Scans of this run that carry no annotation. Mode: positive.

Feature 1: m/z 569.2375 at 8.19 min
569.230; 999 / 567.345; 366 / 566.402; 458 / 547.007; 383 / 531.527; 383 / 509.374; 425 / 463.310; 350 / 441.237; 333 / 435.216; 325 / 432.364; 375 / 427.712; 366 / 404.318; 333 / 387.233; 300 / 345.213; 458 / 336.154; 366 / 324.251; 308 / 287.150; 333 / 286.139; 300 / 281.157; 408 / 280.156; 400 / 261.199; 333 / 254.275; 358 / 251.130; 358 / 228.141; 316 / 210.185; 416 / 195.097; 291 / 185.079; 416 / 181.125; 316 / 168.111; 366 / 160.125; 508 / 158.961; 358 / 154.093; 316 / 130.164; 308 / 117.083; 358 / 111.117; 341 / 90.086; 391

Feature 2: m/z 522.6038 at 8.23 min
520.372; 552 / 499.192; 537 / 483.390; 611 / 481.296; 671 / 479.058; 626 / 460.350; 611 / 459.326; 567 / 447.354; 701 / 447.257; 567 / 427.873; 537 / 423.204; 522 / 416.833; 552 / 389.303; 596 / 349.242; 596 / 346.820; 760 / 337.199; 537 / 312.166; 537 / 305.182; 656 / 277.177; 522 / 276.121; 552 / 267.263; 611 / 262.095; 596 / 252.112; 790 / 249.188; 656 / 237.162; 999 / 235.060; 596 / 229.147; 716 / 219.207; 805 / 218.952; 671 / 193.073; 537 / 181.082; 567 / 177.058; 626 / 167.108; 865 / 167.062; 656 / 164.926; 656 / 159.119; 522

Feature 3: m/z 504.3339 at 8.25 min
502.360; 850 / 501.327; 865 / 467.802; 611 / 463.309; 895 / 447.260; 626 / 444.300; 910 / 415.362; 552 / 414.065; 686 / 391.320; 671 / 389.260; 582 / 377.282; 597 / 377.200; 626 / 373.229; 641 / 347.873; 656 / 337.223; 791 / 335.212; 626 / 332.184; 626 / 323.185; 805 / 301.220; 567 / 294.163; 641 / 289.183; 597 / 288.060; 656 / 286.849; 597 / 279.125; 686 / 254.220; 731 / 254.134; 552 / 247.171; 701 / 236.132; 641 / 219.090; 656 / 209.194; 820 / 208.135; 567 / 194.117; 731 / 175.074; 671 / 168.103; 999 / 149.059; 552 / 107.084; 760

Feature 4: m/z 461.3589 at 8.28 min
461.354; 598 / 459.341; 999 / 445.045; 384 / 443.344; 589 / 442.428; 348 / 436.341; 464 / 420.313; 339 / 413.207; 321 / 405.222; 375 / 401.253; 339 / 377.254; 330 / 372.218; 348 / 360.213; 375 / 357.193; 357 / 347.187; 348 / 335.220; 366 / 331.214; 321 / 325.212; 366 / 323.137; 384 / 319.181; 348 / 313.020; 348 / 308.211; 508 / 305.136; 339 / 296.133; 428 / 291.163; 339 / 239.086; 366 / 233.159; 401 / 233.113; 375 / 211.894; 392 / 206.113; 384 / 195.108; 437 / 193.164; 410 / 153.051; 384 / 149.130; 410 / 134.999; 375 / 133.105; 446

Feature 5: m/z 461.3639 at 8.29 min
459.307; 999 / 443.345; 586 / 443.182; 559 / 441.341; 519 / 418.243; 533 / 396.194; 573 / 389.272; 613 / 389.236; 519 / 383.251; 546 / 373.345; 679 / 363.230; 546 / 359.228; 493 / 350.272; 506 / 347.268; 506 / 336.157; 599 / 294.122; 493 / 279.081; 759 / 276.120; 613 / 272.132; 613 / 264.963; 573 / 261.147; 493 / 261.105; 613 / 254.167; 559 / 249.146; 985 / 205.186; 519 / 195.103; 506 / 194.975; 573 / 194.061; 533 / 191.144; 599 / 179.185; 586 / 172.092; 666 / 137.135; 493 / 131.167; 519 / 120.091; 653 / 118.082; 533 / 92.056; 839

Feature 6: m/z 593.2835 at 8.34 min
591.372; 819 / 590.358; 999 / 576.288; 388 / 562.359; 396 / 557.127; 353 / 549.243; 388 / 533.256; 715 / 461.359; 345 / 455.456; 345 / 450.154; 370 / 414.917; 345 / 351.167; 370 / 347.299; 353 / 343.267; 396 / 341.168; 413 / 338.215; 353 / 337.206; 345 / 336.216; 345 / 315.194; 405 / 305.141; 413 / 287.207; 474 / 281.131; 439 / 279.115; 353 / 279.085; 448 / 278.185; 362 / 277.176; 353 / 277.147; 508 / 275.212; 353 / 265.106; 362 / 250.184; 388 / 237.066; 327 / 205.083; 353 / 197.079; 465 / 127.110; 517 / 123.118; 345 / 121.027; 370

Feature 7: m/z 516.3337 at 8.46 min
516.328; 999 / 514.422; 66 / 514.217; 68 / 513.572; 67 / 486.912; 74 / 459.384; 67 / 457.316; 141 / 456.369; 64 / 456.308; 375 / 443.265; 66 / 431.390; 78 / 404.206; 308 / 403.293; 67 / 349.206; 71 / 344.183; 90 / 317.054; 70 / 299.154; 67 / 286.100; 71 / 285.195; 63 / 267.138; 96 / 266.136; 194 / 263.125; 152 / 261.107; 100 / 250.070; 88 / 249.134; 166 / 248.130; 286 / 239.238; 99 / 237.105; 67 / 235.129; 74 / 230.117; 71 / 220.127; 115 / 219.158; 64 / 202.121; 183 / 169.123; 64 / 147.046; 68 / 60.919; 66

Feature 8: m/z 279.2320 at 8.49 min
234.955; 301 / 221.119; 271 / 219.102; 398 / 215.093; 388 / 212.163; 456 / 203.135; 213 / 201.162; 340 / 193.009; 495 / 187.047; 320 / 184.108; 437 / 179.972; 630 / 165.071; 378 / 149.023; 999 / 147.039; 310 / 143.096; 407 / 135.115; 369 / 121.066; 271

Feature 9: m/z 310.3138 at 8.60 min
268.892; 511 / 263.120; 377 / 253.133; 444 / 251.085; 477 / 233.132; 455 / 217.053; 444 / 215.038; 488 / 209.194; 455 / 207.080; 577 / 201.072; 433 / 200.858; 377 / 197.093; 455 / 191.178; 400 / 184.173; 422 / 177.132; 455 / 175.069; 500 / 171.123; 488 / 169.018; 389 / 164.037; 555 / 152.068; 466 / 151.113; 522 / 149.132; 411 / 142.129; 655 / 135.117; 611 / 128.108; 366 / 125.096; 411 / 121.098; 988 / 121.064; 366 / 119.094; 411 / 114.091; 522 / 111.116; 444 / 111.082; 400 / 109.101; 433 / 98.998; 466 / 98.974; 999 / 97.067; 488

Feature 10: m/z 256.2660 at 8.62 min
256.262; 527 / 253.748; 55 / 238.253; 790 / 231.055; 626 / 210.090; 406 / 208.113; 340 / 196.202; 593 / 188.980; 417 / 177.124; 483 / 174.128; 252 / 171.104; 999 / 164.982; 187 / 161.051; 428 / 150.133; 483 / 133.102; 505 / 132.028; 615 / 123.105; 362 / 111.082; 494 / 105.075; 680 / 96.092; 121 / 95.102; 450

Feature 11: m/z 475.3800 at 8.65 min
475.377; 849 / 473.403; 778 / 473.327; 999 / 473.281; 389 / 472.254; 424 / 471.463; 345 / 460.345; 398 / 403.287; 336 / 387.320; 362 / 376.252; 477 / 373.256; 362 / 369.187; 371 / 365.251; 380 / 363.279; 345 / 331.270; 424 / 327.149; 345 / 317.086; 345 / 286.101; 407 / 281.156; 380 / 278.181; 362 / 273.144; 345 / 266.979; 336 / 263.129; 336 / 251.044; 398 / 246.952; 433 / 233.113; 380 / 195.077; 442 / 193.103; 354 / 193.081; 451 / 189.089; 336 / 172.124; 362 / 172.105; 336 / 165.094; 460 / 165.053; 389 / 149.023; 433 / 104.908; 469

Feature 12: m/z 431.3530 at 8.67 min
431.347; 999 / 429.328; 307 / 429.299; 293 / 415.281; 643 / 409.272; 224 / 400.270; 272 / 375.322; 286 / 375.259; 286 / 373.226; 280 / 371.295; 230 / 371.160; 259 / 363.136; 224 / 353.049; 259 / 347.224; 251 / 341.065; 224 / 340.173; 272 / 333.273; 356 / 332.282; 230 / 319.167; 286 / 307.251; 272 / 292.231; 217 / 278.092; 272 / 277.170; 321 / 263.126; 238 / 259.215; 280 / 235.139; 286 / 221.119; 307 / 220.117; 230 / 172.995; 251 / 149.142; 342 / 148.079; 217 / 123.113; 280 / 123.085; 245 / 111.080; 286 / 105.073; 238 / 100.078; 230

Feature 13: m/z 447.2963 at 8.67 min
447.291; 999 / 445.388; 149 / 445.327; 283 / 445.287; 149 / 431.173; 132 / 429.311; 149 / 417.357; 149 / 408.133; 142 / 405.187; 132 / 389.225; 128 / 367.228; 132 / 361.314; 138 / 347.243; 149 / 344.818; 165 / 337.202; 155 / 331.271; 135 / 330.271; 152 / 294.259; 132 / 275.244; 142 / 269.107; 128 / 263.126; 132 / 261.161; 138 / 248.133; 186 / 243.138; 149 / 207.109; 128 / 205.154; 128 / 195.097; 155 / 191.125; 179 / 181.089; 135 / 175.148; 159 / 163.134; 145 / 158.961; 128 / 153.054; 128 / 147.114; 175 / 131.001; 175 / 123.076; 162

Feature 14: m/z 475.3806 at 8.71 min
473.397; 999 / 473.347; 989 / 473.335; 850 / 473.099; 489 / 471.096; 446 / 456.229; 521 / 417.226; 457 / 415.317; 564 / 413.304; 414 / 407.164; 414 / 387.357; 468 / 385.225; 436 / 378.233; 425 / 377.224; 446 / 363.204; 510 / 363.177; 500 / 363.131; 457 / 339.229; 457 / 313.235; 457 / 293.112; 574 / 266.160; 414 / 261.112; 489 / 259.122; 478 / 237.155; 489 / 232.919; 414 / 207.091; 414 / 205.956; 468 / 204.986; 436 / 202.987; 478 / 193.128; 414 / 172.119; 489 / 163.116; 457 / 135.064; 489 / 128.148; 457 / 125.099; 521 / 125.024; 638

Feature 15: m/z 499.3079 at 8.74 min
499.304; 446 / 497.355; 398 / 496.844; 344 / 496.338; 381 / 463.277; 258 / 445.328; 204 / 440.302; 290 / 440.295; 258 / 440.279; 451 / 439.285; 999 / 437.296; 210 / 432.353; 215 / 415.335; 279 / 411.268; 220 / 372.236; 279 / 350.217; 204 / 314.838; 204 / 305.186; 220 / 293.271; 279 / 291.158; 360 / 282.207; 215 / 277.141; 204 / 238.251; 215 / 226.947; 215 / 220.939; 231 / 201.166; 215 / 196.106; 236 / 185.082; 263 / 179.074; 252 / 152.157; 215 / 150.160; 236 / 139.113; 349 / 132.989; 274 / 128.153; 226 / 113.058; 274 / 112.121; 204

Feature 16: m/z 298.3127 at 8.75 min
298.308; 660 / 296.206; 295 / 281.044; 304 / 264.216; 87 / 257.271; 278 / 256.264; 625 / 255.152; 348 / 238.258; 999 / 237.263; 43 / 236.127; 295 / 233.148; 339 / 200.199; 243 / 198.939; 52 / 198.151; 400 / 193.154; 113 / 191.889; 287 / 185.117; 156 / 166.114; 539 / 162.131; 269 / 152.047; 365 / 150.102; 269 / 140.914; 321 / 139.110; 156 / 137.094; 339 / 133.096; 374 / 132.963; 365 / 130.128; 391 / 123.118; 313 / 116.108; 374 / 111.086; 278 / 107.085; 417 / 105.069; 469 / 98.972; 287 / 84.946; 122 / 47.966; 269

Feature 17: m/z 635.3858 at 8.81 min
633.489; 565 / 633.426; 340 / 633.143; 258 / 632.409; 258 / 577.419; 241 / 576.343; 236 / 575.345; 357 / 557.418; 252 / 551.347; 258 / 519.298; 230 / 480.347; 274 / 405.330; 263 / 354.313; 274 / 352.910; 236 / 341.241; 225 / 331.186; 412 / 325.125; 230 / 323.165; 230 / 322.164; 225 / 321.100; 307 / 301.147; 225 / 300.895; 241 / 296.111; 230 / 279.157; 258 / 277.175; 241 / 270.100; 230 / 269.181; 274 / 269.105; 296 / 267.118; 258 / 251.094; 384 / 250.178; 318 / 249.152; 241 / 226.952; 999 / 221.184; 280 / 200.908; 280 / 108.089; 368

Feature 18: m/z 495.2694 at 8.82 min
495.265; 999 / 493.321; 436 / 492.322; 171 / 479.479; 175 / 465.234; 171 / 451.314; 179 / 450.308; 179 / 441.160; 216 / 439.277; 245 / 427.315; 167 / 427.151; 167 / 420.276; 220 / 410.217; 175 / 394.259; 208 / 385.873; 175 / 371.830; 171 / 358.300; 200 / 331.172; 184 / 326.346; 192 / 301.251; 167 / 285.986; 167 / 257.269; 188 / 242.217; 167 / 241.109; 167 / 240.263; 167 / 234.193; 269 / 227.087; 188 / 219.128; 167 / 217.158; 188 / 213.028; 188 / 179.145; 167 / 179.100; 175 / 178.847; 167 / 135.078; 212 / 133.119; 163 / 111.044; 200

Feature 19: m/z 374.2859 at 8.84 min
351.256; 583 / 345.198; 978 / 340.152; 104 / 294.125; 604 / 275.155; 937 / 261.144; 791 / 248.107; 812 / 247.127; 937 / 242.084; 562 / 238.099; 916 / 228.006; 770 / 219.205; 791 / 219.099; 624 / 210.182; 708 / 191.070; 521 / 174.058; 104 / 124.082; 999 / 115.073; 958 / 70.056; 104

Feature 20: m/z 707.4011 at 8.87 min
707.399; 999 / 705.545; 388 / 704.798; 407 / 686.514; 437 / 638.376; 378 / 522.611; 417 / 507.147; 388 / 475.848; 407 / 417.332; 378 / 417.291; 427 / 411.485; 427 / 381.181; 475 / 376.814; 369 / 368.874; 475 / 367.312; 398 / 367.221; 369 / 365.255; 456 / 349.851; 446 / 320.865; 378 / 305.168; 446 / 303.196; 456 / 277.150; 398 / 263.989; 398 / 249.841; 398 / 239.930; 456 / 232.133; 524 / 226.946; 446 / 221.098; 485 / 187.099; 572 / 185.173; 534 / 175.952; 621 / 175.132; 378 / 158.963; 378 / 135.055; 398 / 125.107; 475 / 123.076; 524

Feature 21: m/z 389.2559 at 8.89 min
387.316; 420 / 387.243; 666 / 387.207; 999 / 369.085; 507 / 346.343; 493 / 343.205; 637 / 337.213; 594 / 335.210; 695 / 331.260; 449 / 329.173; 434 / 327.183; 493 / 315.046; 666 / 313.173; 362 / 303.190; 652 / 299.045; 579 / 297.135; 521 / 289.211; 637 / 283.150; 710 / 261.856; 521 / 249.119; 753 / 247.250; 724 / 240.181; 652 / 239.173; 420 / 231.098; 362 / 225.053; 463 / 217.116; 434 / 210.983; 666 / 210.154; 796 / 209.047; 594 / 199.110; 609 / 165.090; 406 / 149.086; 463 / 149.025; 724 / 142.089; 594 / 139.145; 478 / 123.085; 739

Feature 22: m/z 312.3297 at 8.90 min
312.329; 999 / 310.312; 716 / 295.192; 228 / 285.207; 205 / 272.797; 181 / 271.277; 220 / 266.156; 307 / 255.123; 362 / 243.123; 228 / 239.121; 409 / 234.103; 378 / 211.116; 330 / 210.099; 252 / 193.184; 87 / 189.045; 322 / 176.941; 260 / 170.096; 315 / 166.129; 315 / 165.049; 346 / 153.059; 330 / 149.128; 354 / 137.133; 315 / 128.972; 244 / 99.044; 338

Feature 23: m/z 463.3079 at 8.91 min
461.480; 454 / 461.356; 999 / 461.325; 647 / 461.276; 817 / 460.341; 567 / 447.257; 522 / 419.197; 465 / 416.341; 454 / 403.330; 511 / 403.278; 533 / 399.240; 454 / 389.265; 533 / 353.229; 431 / 352.182; 431 / 351.179; 794 / 343.183; 465 / 329.206; 488 / 324.169; 488 / 293.229; 443 / 286.119; 556 / 267.103; 420 / 262.180; 522 / 260.136; 567 / 242.974; 443 / 239.090; 420 / 235.127; 500 / 229.105; 409 / 227.157; 477 / 214.257; 567 / 209.171; 409 / 178.055; 522 / 176.095; 500 / 141.056; 409 / 137.131; 488 / 125.056; 409 / 123.114; 545

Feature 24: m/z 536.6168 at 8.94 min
536.609; 999 / 534.265; 147 / 533.463; 126 / 533.388; 138 / 533.272; 126 / 499.379; 135 / 496.252; 138 / 495.262; 172 / 485.817; 138 / 480.300; 113 / 475.340; 116 / 429.282; 181 / 417.336; 116 / 405.095; 116 / 385.245; 126 / 375.321; 120 / 358.293; 150 / 335.180; 159 / 321.130; 144 / 309.169; 132 / 305.165; 129 / 296.133; 126 / 287.305; 135 / 279.155; 150 / 257.264; 138 / 237.115; 132 / 236.132; 135 / 235.246; 135 / 227.051; 123 / 218.046; 153 / 211.101; 123 / 189.095; 116 / 184.111; 129 / 175.069; 132 / 129.131; 113 / 121.099; 260

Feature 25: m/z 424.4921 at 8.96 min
410.356; 605 / 409.348; 560 / 407.221; 605 / 406.029; 545 / 384.148; 545 / 353.245; 832 / 340.209; 500 / 335.220; 999 / 312.324; 500 / 303.165; 515 / 293.181; 712 / 291.153; 560 / 271.316; 575 / 262.191; 938 / 242.276; 530 / 241.168; 605 / 239.200; 530 / 220.959; 530 / 217.124; 515 / 214.247; 500 / 213.078; 545 / 194.089; 696 / 188.094; 772 / 171.117; 651 / 155.120; 666 / 141.089; 605 / 140.152; 817 / 139.112; 832 / 139.074; 696 / 137.131; 590 / 137.052; 530 / 123.116; 530 / 123.083; 500 / 110.102; 712 / 109.100; 712 / 107.970; 787

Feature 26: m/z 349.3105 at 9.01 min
347.196; 916 / 331.230; 229 / 321.318; 500 / 319.173; 666 / 302.309; 833 / 293.143; 645 / 293.088; 666 / 291.155; 707 / 289.142; 645 / 280.122; 500 / 268.248; 707 / 265.144; 833 / 259.144; 770 / 249.105; 749 / 239.117; 645 / 235.095; 833 / 225.072; 666 / 209.084; 916 / 204.171; 749 / 193.194; 728 / 183.201; 999 / 150.062; 770 / 124.098; 291 / 123.117; 937 / 121.098; 416 / 121.066; 645 / 109.097; 916

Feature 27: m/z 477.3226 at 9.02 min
477.322; 999 / 475.399; 412 / 475.357; 239 / 475.325; 214 / 475.297; 412 / 446.453; 224 / 417.243; 194 / 402.295; 199 / 387.197; 214 / 384.714; 224 / 375.244; 194 / 372.246; 204 / 367.320; 209 / 366.201; 353 / 365.195; 910 / 360.217; 224 / 359.289; 199 / 347.139; 204 / 335.184; 194 / 317.211; 204 / 313.257; 224 / 309.124; 214 / 295.145; 199 / 289.082; 253 / 287.146; 204 / 265.181; 199 / 261.190; 204 / 254.284; 209 / 226.956; 234 / 177.161; 219 / 175.148; 278 / 172.179; 263 / 171.068; 467 / 153.054; 611 / 136.117; 293 / 109.100; 239

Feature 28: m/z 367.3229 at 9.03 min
365.195; 622 / 353.135; 698 / 350.351; 829 / 347.814; 264 / 347.165; 151 / 346.346; 547 / 341.235; 565 / 325.338; 565 / 308.330; 773 / 301.179; 565 / 296.712; 509 / 295.349; 528 / 292.299; 754 / 284.290; 565 / 258.283; 565 / 220.099; 679 / 211.052; 923 / 206.891; 641 / 206.102; 679 / 201.151; 999 / 197.098; 622 / 191.106; 679 / 187.113; 528 / 184.887; 773 / 181.085; 659 / 171.104; 547 / 147.114; 811 / 137.129; 358 / 137.091; 641 / 127.033; 792 / 123.080; 754 / 123.041; 716 / 117.109; 716 / 109.110; 622 / 95.084; 698 / 65.030; 792

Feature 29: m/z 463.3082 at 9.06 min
463.303; 999 / 461.342; 323 / 461.269; 633 / 461.239; 403 / 461.205; 316 / 460.473; 279 / 445.263; 261 / 444.134; 254 / 443.350; 242 / 443.279; 230 / 423.326; 236 / 401.298; 248 / 389.315; 242 / 376.150; 267 / 375.397; 285 / 373.306; 248 / 357.133; 304 / 351.175; 422 / 278.108; 273 / 277.106; 248 / 275.082; 248 / 263.116; 267 / 263.055; 236 / 237.107; 465 / 235.059; 335 / 221.199; 242 / 214.125; 279 / 213.104; 230 / 208.115; 273 / 197.988; 254 / 193.081; 273 / 186.229; 310 / 180.074; 279 / 165.089; 267 / 139.037; 230 / 111.042; 267

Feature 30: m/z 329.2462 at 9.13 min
327.384; 452 / 289.132; 773 / 286.158; 565 / 277.209; 547 / 270.282; 679 / 270.159; 565 / 263.087; 226 / 226.248; 622 / 222.120; 942 / 220.173; 923 / 216.128; 698 / 184.070; 698 / 179.177; 603 / 175.114; 396 / 164.149; 509 / 161.101; 999 / 127.076; 754 / 113.058; 792 / 103.010; 848 / 97.059; 942

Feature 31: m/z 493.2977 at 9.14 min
493.297; 999 / 491.445; 676 / 491.371; 896 / 491.318; 793 / 491.286; 970 / 490.322; 779 / 475.340; 735 / 473.361; 661 / 434.248; 676 / 432.202; 647 / 431.195; 632 / 428.338; 617 / 391.344; 661 / 377.239; 661 / 338.365; 661 / 327.186; 691 / 319.224; 808 / 275.139; 676 / 266.102; 705 / 255.190; 676 / 253.080; 647 / 233.129; 735 / 226.952; 647 / 220.933; 632 / 218.916; 691 / 184.976; 632 / 173.134; 617 / 161.089; 632 / 154.098; 647 / 151.149; 632 / 149.137; 749 / 124.109; 735 / 123.041; 676 / 121.057; 676 / 111.117; 764 / 67.047; 661

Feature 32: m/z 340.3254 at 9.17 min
338.351; 208 / 338.280; 264 / 315.317; 28 / 299.318; 264 / 298.346; 230 / 298.309; 999 / 297.704; 152 / 296.284; 253 / 281.314; 225 / 281.104; 208 / 273.165; 247 / 257.273; 51 / 256.265; 230 / 255.291; 191 / 254.280; 213 / 239.157; 123 / 236.208; 163 / 217.150; 146 / 205.086; 107 / 190.125; 236 / 189.152; 236 / 186.183; 247 / 184.895; 225 / 180.111; 270 / 171.156; 303 / 163.067; 213 / 161.124; 213 / 145.818; 67 / 145.017; 264 / 140.835; 28 / 134.997; 196 / 125.091; 185 / 119.090; 303 / 100.075; 264

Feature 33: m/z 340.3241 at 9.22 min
338.174; 177 / 323.219; 248 / 310.300; 239 / 299.309; 265 / 298.305; 548 / 286.269; 327 / 270.283; 345 / 257.116; 71 / 255.293; 628 / 254.282; 999 / 253.098; 283 / 243.178; 371 / 210.156; 221 / 205.122; 362 / 203.050; 274 / 201.106; 495 / 191.136; 318 / 191.106; 115 / 185.114; 424 / 183.145; 159 / 159.111; 292 / 149.134; 248 / 144.107; 283 / 109.097; 345 / 109.060; 283

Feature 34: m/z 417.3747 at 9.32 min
417.369; 999 / 415.250; 163 / 401.301; 183 / 395.299; 240 / 373.194; 178 / 360.261; 168 / 359.250; 183 / 357.268; 183 / 345.242; 187 / 329.179; 230 / 319.149; 159 / 318.136; 197 / 317.168; 168 / 293.140; 159 / 276.927; 159 / 273.223; 202 / 273.141; 211 / 270.221; 259 / 264.112; 178 / 264.086; 183 / 261.138; 197 / 235.126; 173 / 233.150; 183 / 221.120; 197 / 197.070; 192 / 193.114; 211 / 191.188; 192 / 188.072; 211 / 177.095; 226 / 151.112; 178 / 149.058; 240 / 143.067; 197 / 135.046; 211 / 121.101; 187 / 95.090; 159 / 90.972; 192

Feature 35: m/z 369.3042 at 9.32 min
367.197; 285 / 367.133; 176 / 331.190; 428 / 315.182; 126 / 309.172; 176 / 307.135; 243 / 295.140; 378 / 269.267; 269 / 255.192; 302 / 251.155; 252 / 237.107; 378 / 234.081; 302 / 227.015; 201 / 221.151; 319 / 209.119; 369 / 208.960; 42 / 176.005; 344 / 167.108; 327 / 161.131; 336 / 149.132; 277 / 143.914; 42 / 143.079; 160 / 142.086; 336 / 135.120; 437 / 132.035; 403 / 128.045; 319 / 127.058; 269 / 127.038; 999 / 125.131; 243 / 125.100; 336 / 123.116; 311 / 121.061; 386 / 100.048; 705 / 99.042; 999

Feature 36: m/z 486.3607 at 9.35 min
486.356; 999 / 484.533; 157 / 484.404; 17 / 483.532; 395 / 483.395; 27 / 482.543; 22 / 465.520; 44 / 417.381; 17 / 376.324; 18 / 375.231; 151 / 374.304; 17 / 374.230; 527 / 369.214; 17 / 344.152; 17 / 331.238; 18 / 326.923; 18 / 310.294; 22 / 287.313; 18 / 283.317; 26 / 282.311; 26 / 275.082; 18 / 263.114; 42 / 262.103; 107 / 261.144; 22 / 259.279; 36 / 255.285; 50 / 254.282; 22 / 242.292; 20 / 227.258; 18 / 226.261; 18 / 192.112; 18 / 181.042; 17 / 151.083; 20 / 137.054; 18 / 118.970; 18 / 71.891; 17

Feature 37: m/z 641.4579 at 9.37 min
641.459; 999 / 639.477; 407 / 639.332; 301 / 638.628; 213 / 627.380; 228 / 585.435; 364 / 583.486; 267 / 572.392; 509 / 565.444; 262 / 533.538; 213 / 505.374; 340 / 493.259; 276 / 486.352; 218 / 478.319; 306 / 477.322; 694 / 472.246; 223 / 467.315; 228 / 438.523; 252 / 434.190; 242 / 429.273; 218 / 415.764; 257 / 353.202; 213 / 319.231; 247 / 317.188; 286 / 307.221; 335 / 307.185; 218 / 307.155; 218 / 304.084; 213 / 301.162; 301 / 293.143; 252 / 249.130; 213 / 235.133; 213 / 171.071; 257 / 155.107; 296 / 113.138; 247 / 110.071; 242

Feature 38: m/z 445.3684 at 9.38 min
443.347; 880 / 443.310; 999 / 442.253; 464 / 431.255; 595 / 429.309; 761 / 414.353; 559 / 406.309; 464 / 399.220; 559 / 387.284; 880 / 386.316; 511 / 379.175; 488 / 359.286; 464 / 359.251; 535 / 358.331; 452 / 358.285; 523 / 347.294; 511 / 333.277; 464 / 333.142; 464 / 321.233; 476 / 321.069; 631 / 312.130; 523 / 311.729; 464 / 301.175; 500 / 263.133; 464 / 251.098; 547 / 250.181; 571 / 236.144; 500 / 209.119; 500 / 204.084; 523 / 203.195; 452 / 179.100; 535 / 179.076; 476 / 177.164; 618 / 174.935; 452 / 148.082; 464 / 129.955; 618

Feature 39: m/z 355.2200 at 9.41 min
338.340; 271 / 316.197; 202 / 314.193; 396 / 312.177; 237 / 299.170; 177 / 298.216; 185 / 289.180; 857 / 288.183; 224 / 287.177; 999 / 282.123; 194 / 278.132; 181 / 270.150; 198 / 245.134; 323 / 243.127; 220 / 238.155; 207 / 231.120; 469 / 229.105; 202 / 227.118; 172 / 218.113; 224 / 217.095; 323 / 201.093; 185 / 201.073; 224 / 192.035; 177 / 175.027; 426 / 167.036; 241 / 151.020; 190 / 149.999; 172 / 132.972; 185 / 132.963; 194 / 124.983; 168 / 119.961; 207 / 113.094; 181 / 95.085; 181 / 93.071; 177 / 80.987; 177 / 47.918; 168

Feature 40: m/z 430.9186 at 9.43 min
429.316; 319 / 429.289; 500 / 429.167; 278 / 428.215; 250 / 407.687; 312 / 389.296; 236 / 375.204; 333 / 371.203; 264 / 369.177; 257 / 365.195; 257 / 361.303; 243 / 361.170; 264 / 345.166; 326 / 335.261; 243 / 335.224; 264 / 313.215; 319 / 312.307; 264 / 303.162; 250 / 289.099; 257 / 287.204; 298 / 277.144; 284 / 255.158; 291 / 252.125; 278 / 235.118; 278 / 233.141; 229 / 226.952; 312 / 205.080; 284 / 203.104; 243 / 183.059; 291 / 176.029; 368 / 162.103; 312 / 158.963; 999 / 155.115; 264 / 143.106; 305 / 125.016; 278 / 90.979; 381

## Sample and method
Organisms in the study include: Acropora, Porites
Instrument: maXis
Extract: 70% methanol
Health: black reef (iron enriched)
Method: maXis qTOF positive mode
Material: coral or algae tissue disc
Title: Southern Line Islands Coral Interactions metabolome
